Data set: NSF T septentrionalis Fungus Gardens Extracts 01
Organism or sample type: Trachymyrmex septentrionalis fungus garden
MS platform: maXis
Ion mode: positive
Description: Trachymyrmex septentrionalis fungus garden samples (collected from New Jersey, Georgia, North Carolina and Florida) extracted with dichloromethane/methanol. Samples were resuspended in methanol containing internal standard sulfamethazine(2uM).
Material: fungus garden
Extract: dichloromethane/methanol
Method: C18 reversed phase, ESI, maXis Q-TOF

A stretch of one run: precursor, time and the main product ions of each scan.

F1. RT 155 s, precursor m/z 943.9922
379.1105 (7), 424.4742 (9), 425.9294 (5), 451.5011 (6), 643.1235 (5), 659.0774 (5), 676.7116 (5), 691.0728 (8), 769.7143 (6), 943.9909 (100)

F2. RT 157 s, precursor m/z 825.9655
369.0186 (5), 489.0101 (5), 510.0430 (5), 606.0748 (5), 610.0415 (4), 632.9386 (4), 725.9997 (6), 822.0105 (6), 823.0148 (5), 825.9677 (100)

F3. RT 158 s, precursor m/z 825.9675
320.0825 (6), 511.0534 (4), 517.5549 (7), 553.9783 (5), 602.5604 (6), 686.0959 (5), 693.9474 (6), 822.0170 (6), 824.0629 (5), 825.9684 (100)

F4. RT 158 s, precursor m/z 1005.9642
301.0680 (12), 451.8889 (11), 516.8370 (8), 656.0437 (10), 668.1896 (9), 765.9640 (8), 826.8726 (9), 943.9947 (100), 944.9839 (9), 1005.9649 (50)

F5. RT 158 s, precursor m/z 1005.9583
323.0664 (12), 325.0483 (11), 464.5038 (11), 547.5048 (19), 752.9166 (13), 922.0241 (11), 943.9914 (98), 944.0707 (10), 944.9789 (14), 1005.9597 (100)

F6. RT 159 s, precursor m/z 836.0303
281.1304 (15), 378.9667 (15), 496.7730 (12), 541.0695 (16), 550.4123 (15), 650.0548 (25), 657.9457 (16), 807.9971 (100), 808.9998 (19), 836.0269 (54)

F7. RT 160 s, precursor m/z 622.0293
184.9904 (9), 237.0932 (13), 331.1195 (9), 369.9085 (8), 410.3918 (13), 413.9678 (8), 433.8318 (10), 540.0010 (16), 543.8754 (8), 622.0303 (100)

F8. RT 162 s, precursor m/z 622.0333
185.9406 (21), 370.9786 (18), 379.0619 (16), 475.9977 (33), 477.9742 (16), 488.1862 (16), 540.0117 (19), 542.0235 (19), 558.0109 (23), 622.0331 (100)

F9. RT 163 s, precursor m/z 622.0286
225.9274 (8), 349.9821 (9), 357.0220 (8), 371.1761 (7), 382.0133 (9), 444.9025 (8), 447.0309 (10), 522.9008 (7), 540.0007 (19), 622.0278 (100)

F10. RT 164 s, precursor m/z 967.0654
301.8414 (15), 431.9739 (13), 518.0207 (15), 635.4280 (19), 743.2158 (16), 777.8170 (13), 837.9199 (15), 877.9023 (13), 922.0049 (100), 923.0090 (38)

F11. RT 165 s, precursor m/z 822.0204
258.8046 (12), 285.0107 (16), 397.9735 (21), 544.2073 (14), 552.0261 (13), 595.8364 (16), 624.7338 (9), 644.8311 (10), 693.9462 (10), 822.0236 (100)

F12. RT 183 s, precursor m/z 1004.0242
430.1166 (12), 545.5221 (14), 595.0263 (14), 623.1305 (14), 741.9807 (12), 769.9657 (15), 790.0249 (11), 943.9915 (100), 944.9688 (18), 945.0039 (21)

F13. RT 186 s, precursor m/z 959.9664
339.9336 (12), 476.9371 (11), 498.4838 (13), 595.6862 (11), 698.0111 (14), 720.0454 (11), 753.9759 (13), 770.0406 (16), 792.5525 (13), 957.9941 (100)

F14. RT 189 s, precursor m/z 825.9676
270.9614 (8), 289.0239 (8), 298.9950 (9), 562.9421 (7), 643.2103 (6), 658.1227 (8), 673.9303 (7), 693.9606 (8), 693.9953 (6), 825.9664 (100)

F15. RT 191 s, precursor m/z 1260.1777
308.1560 (13), 339.1682 (100), 340.1745 (19), 341.1746 (4), 341.2283 (3), 939.0369 (4), 943.8218 (3), 1015.3652 (4), 1052.1646 (4), 1251.3419 (4)

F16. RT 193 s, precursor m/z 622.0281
329.9531 (12), 334.8915 (15), 337.1097 (12), 343.0047 (17), 379.0910 (14), 429.0784 (12), 437.0884 (13), 439.7687 (13), 441.8865 (13), 622.0229 (100)

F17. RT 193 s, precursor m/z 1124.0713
203.0670 (100), 547.0585 (11), 597.9441 (12), 684.0911 (11), 723.3715 (10), 776.0354 (10), 897.2053 (11), 921.9926 (12), 943.9915 (81), 944.9960 (12)

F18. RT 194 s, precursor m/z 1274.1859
216.1009 (8), 276.0772 (6), 322.1676 (39), 344.4258 (5), 353.1873 (100), 354.1913 (31), 450.4594 (9), 715.1250 (6), 897.7710 (5), 944.0591 (6)

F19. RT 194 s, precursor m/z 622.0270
186.8241 (19), 226.9802 (12), 251.0232 (16), 286.8299 (13), 307.1830 (12), 426.0656 (13), 477.9836 (10), 482.0970 (14), 560.4411 (13), 622.0292 (100)

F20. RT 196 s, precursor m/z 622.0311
181.9726 (12), 229.0690 (14), 265.0459 (14), 391.9889 (13), 414.0093 (12), 448.7433 (12), 477.9951 (12), 540.0101 (34), 549.2218 (13), 622.0283 (100)

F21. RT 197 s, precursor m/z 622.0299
289.9569 (16), 311.9485 (24), 384.1737 (20), 392.1064 (17), 406.8854 (17), 457.9562 (16), 475.9933 (27), 540.0067 (27), 558.0059 (16), 622.0270 (100)

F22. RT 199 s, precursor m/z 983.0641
325.1566 (11), 379.1044 (11), 492.7517 (16), 524.9976 (13), 690.1232 (11), 776.5422 (11), 776.7231 (14), 922.0095 (100), 923.0002 (30), 944.0078 (14)

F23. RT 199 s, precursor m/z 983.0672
247.0605 (10), 368.8811 (10), 548.9006 (11), 640.8389 (11), 724.0701 (10), 867.1414 (10), 922.0124 (100), 923.0129 (32), 943.9848 (24), 967.3259 (11)

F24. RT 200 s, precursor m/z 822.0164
369.0467 (24), 512.7910 (19), 514.9370 (18), 550.6669 (32), 555.0745 (19), 576.9139 (20), 647.7878 (19), 705.1683 (27), 721.6415 (31), 822.0139 (100)

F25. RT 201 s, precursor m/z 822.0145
275.9926 (18), 445.5181 (19), 480.5175 (20), 543.1045 (31), 556.9502 (26), 567.9911 (17), 617.0537 (17), 760.1782 (24), 802.4875 (17), 822.0121 (100)

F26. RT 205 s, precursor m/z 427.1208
176.0903 (11), 183.0001 (10), 216.1217 (100), 216.2344 (11), 309.1404 (8), 324.9240 (10), 371.1715 (9), 385.2335 (10), 408.2032 (8), 410.1984 (8)

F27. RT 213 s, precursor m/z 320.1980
175.1106 (15), 205.1013 (9), 231.0830 (12), 234.9922 (8), 268.0541 (8), 300.1948 (100), 301.2047 (41), 302.9323 (7), 318.2117 (12), 318.3133 (8)

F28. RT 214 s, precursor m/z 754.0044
222.0628 (18), 293.1433 (28), 347.0599 (14), 452.1211 (14), 457.1600 (14), 466.1638 (16), 516.1306 (14), 579.9316 (20), 711.9639 (100), 713.9684 (40)

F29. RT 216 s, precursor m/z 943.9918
284.1053 (8), 420.1169 (10), 451.4964 (10), 464.9263 (10), 498.6731 (7), 790.9863 (9), 902.0266 (8), 903.0613 (7), 904.8165 (8), 943.9921 (100)

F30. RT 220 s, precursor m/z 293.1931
184.1115 (19), 194.0831 (28), 212.0957 (61), 213.0990 (26), 230.1066 (100), 231.1090 (27), 239.1009 (22), 248.1166 (74), 249.1280 (15), 257.1164 (55)

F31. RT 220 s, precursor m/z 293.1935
194.0906 (34), 195.0879 (15), 196.1236 (22), 208.9799 (20), 219.0810 (21), 230.1095 (100), 231.1088 (20), 248.1220 (27), 257.1204 (42), 284.1821 (16)

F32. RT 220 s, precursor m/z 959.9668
335.1774 (16), 443.4839 (13), 451.4973 (16), 490.7426 (14), 493.0869 (12), 583.0347 (11), 591.5209 (14), 636.0176 (13), 790.0487 (13), 957.9907 (100)

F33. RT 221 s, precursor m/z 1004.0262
369.9545 (13), 382.0621 (13), 397.1376 (11), 422.1770 (11), 498.9919 (15), 627.7491 (11), 657.0291 (13), 921.9999 (11), 943.9876 (100), 945.0113 (29)

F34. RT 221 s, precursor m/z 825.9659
499.8994 (6), 534.0479 (6), 541.0233 (6), 578.7006 (6), 588.9866 (7), 599.2254 (7), 620.9583 (7), 750.1146 (6), 822.0193 (13), 825.9653 (100)

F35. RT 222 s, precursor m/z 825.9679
406.0893 (6), 501.2837 (8), 577.9969 (6), 600.3126 (6), 638.2400 (6), 707.6256 (7), 709.1994 (7), 789.9823 (6), 822.0057 (9), 825.9675 (100)

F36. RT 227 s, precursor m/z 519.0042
368.9616 (40), 377.9687 (40), 386.9999 (42), 395.4852 (88), 424.9786 (54), 433.9982 (42), 451.4900 (100), 486.1079 (44), 507.5004 (56), 512.9142 (44)

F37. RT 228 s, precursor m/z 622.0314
195.0677 (9), 351.0008 (7), 383.1846 (7), 413.1528 (7), 429.9812 (8), 477.9919 (11), 493.1570 (7), 540.0278 (12), 583.0347 (11), 622.0276 (100)

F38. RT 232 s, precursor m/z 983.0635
240.1001 (16), 256.1243 (11), 426.9497 (12), 664.5850 (12), 738.9325 (13), 878.1807 (13), 922.0140 (100), 922.0996 (16), 923.0031 (22), 943.9844 (13)

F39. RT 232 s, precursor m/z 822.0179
290.1423 (15), 326.1161 (17), 442.8795 (13), 577.9885 (18), 676.1981 (11), 693.0305 (12), 697.6571 (12), 699.0037 (16), 792.3570 (13), 822.0103 (100)

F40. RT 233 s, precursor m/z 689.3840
207.0995 (15), 318.7637 (12), 376.8609 (11), 394.3759 (13), 405.9950 (13), 479.1250 (13), 527.3366 (28), 566.7737 (13), 581.2525 (12), 689.3825 (100)

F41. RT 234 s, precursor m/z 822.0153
247.1419 (22), 262.9193 (23), 459.0275 (24), 584.4631 (24), 628.8006 (22), 634.9967 (20), 646.0441 (23), 676.6565 (25), 701.8588 (33), 822.0215 (100)

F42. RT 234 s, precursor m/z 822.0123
229.0738 (20), 264.0941 (23), 327.1319 (21), 423.2597 (19), 431.0849 (18), 486.1172 (19), 507.1610 (18), 634.5082 (18), 730.2584 (20), 822.0190 (100)

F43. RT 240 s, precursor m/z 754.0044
283.1383 (25), 449.5349 (18), 566.4549 (18), 579.9307 (18), 586.7659 (17), 589.5959 (22), 674.9441 (19), 711.9562 (100), 712.9697 (36), 713.9561 (38)

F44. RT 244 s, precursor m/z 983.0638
298.1240 (15), 357.9610 (15), 550.7905 (12), 652.2939 (11), 706.2578 (13), 810.8089 (11), 812.2272 (12), 816.9077 (13), 922.0157 (100), 923.0233 (41)

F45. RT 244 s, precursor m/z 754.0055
408.9375 (20), 431.1905 (14), 458.0850 (14), 461.9600 (14), 479.1870 (14), 533.0503 (14), 597.0488 (21), 672.8022 (20), 711.9529 (100), 712.9617 (36)

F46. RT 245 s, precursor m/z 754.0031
425.0975 (12), 427.9250 (13), 473.1040 (14), 487.0105 (12), 494.8952 (15), 538.0425 (14), 579.5327 (13), 711.9573 (100), 712.9518 (14), 713.9509 (19)

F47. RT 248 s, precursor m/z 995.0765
443.9806 (12), 502.8497 (11), 506.5000 (11), 658.9855 (10), 679.3158 (10), 800.6635 (13), 815.2786 (10), 879.9822 (13), 922.0146 (100), 923.0083 (14)

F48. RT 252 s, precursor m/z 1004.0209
309.2115 (24), 465.0952 (20), 467.0842 (27), 505.1791 (24), 656.7374 (22), 808.0191 (24), 876.0344 (21), 943.9857 (100), 944.0778 (21), 944.9810 (49)

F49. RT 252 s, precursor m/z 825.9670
188.1332 (6), 423.2223 (6), 515.0148 (6), 588.6215 (6), 692.7086 (6), 720.8804 (5), 783.9229 (7), 822.0002 (12), 823.0182 (7), 825.9664 (100)

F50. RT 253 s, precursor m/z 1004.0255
291.0901 (12), 463.9325 (15), 478.9252 (12), 737.1099 (14), 787.8936 (13), 799.6273 (14), 874.7740 (12), 921.9956 (22), 943.9846 (100), 944.9813 (23)

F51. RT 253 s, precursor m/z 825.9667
459.1027 (7), 508.4013 (8), 529.8519 (8), 573.2579 (8), 594.1010 (10), 640.4685 (9), 693.9993 (8), 819.0656 (9), 823.0284 (10), 825.9698 (100)

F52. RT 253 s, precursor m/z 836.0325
302.1505 (21), 430.8085 (19), 450.8807 (20), 559.0259 (18), 626.9521 (20), 666.0014 (18), 781.1047 (19), 807.9985 (100), 808.9987 (26), 836.0299 (65)

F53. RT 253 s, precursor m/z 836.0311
249.0706 (20), 297.1140 (14), 401.0647 (13), 482.5124 (15), 484.8401 (13), 537.4223 (17), 745.0808 (16), 808.0024 (100), 809.0066 (32), 836.0287 (86)

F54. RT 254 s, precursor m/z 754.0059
294.1386 (20), 368.1160 (17), 529.1259 (16), 585.9276 (16), 591.2089 (24), 621.0178 (18), 711.9576 (100), 712.9631 (30), 713.9563 (33), 713.9901 (49)

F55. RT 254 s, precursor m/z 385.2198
213.0175 (23), 233.1066 (18), 243.0936 (15), 247.0796 (22), 253.0668 (18), 274.1523 (18), 283.0234 (16), 344.2297 (20), 373.1640 (26), 385.2207 (100)

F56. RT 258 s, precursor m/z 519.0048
223.1090 (42), 377.4670 (100), 395.4778 (44), 404.9871 (75), 423.4914 (42), 424.4821 (71), 433.9435 (43), 439.1794 (40), 442.4925 (56), 507.5261 (47)

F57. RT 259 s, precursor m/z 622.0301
270.9135 (15), 369.1392 (21), 391.1801 (15), 392.0603 (16), 447.1137 (21), 477.9851 (15), 495.0236 (16), 532.0984 (19), 538.2109 (16), 622.0336 (100)

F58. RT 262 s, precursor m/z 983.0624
199.1088 (11), 268.1493 (9), 348.0924 (9), 369.1103 (9), 486.5907 (12), 524.6981 (12), 721.1732 (9), 922.0149 (100), 923.0087 (52), 924.0071 (13)

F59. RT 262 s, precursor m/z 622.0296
181.0695 (27), 247.1356 (22), 270.0114 (21), 359.2464 (17), 401.6511 (17), 470.0436 (18), 475.1400 (17), 573.3143 (16), 593.5230 (21), 622.0285 (100)

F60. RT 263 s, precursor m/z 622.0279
226.9758 (8), 243.0596 (7), 401.1814 (8), 420.0251 (10), 467.1809 (8), 473.5478 (16), 504.9902 (9), 531.2507 (8), 540.0042 (23), 622.0324 (100)
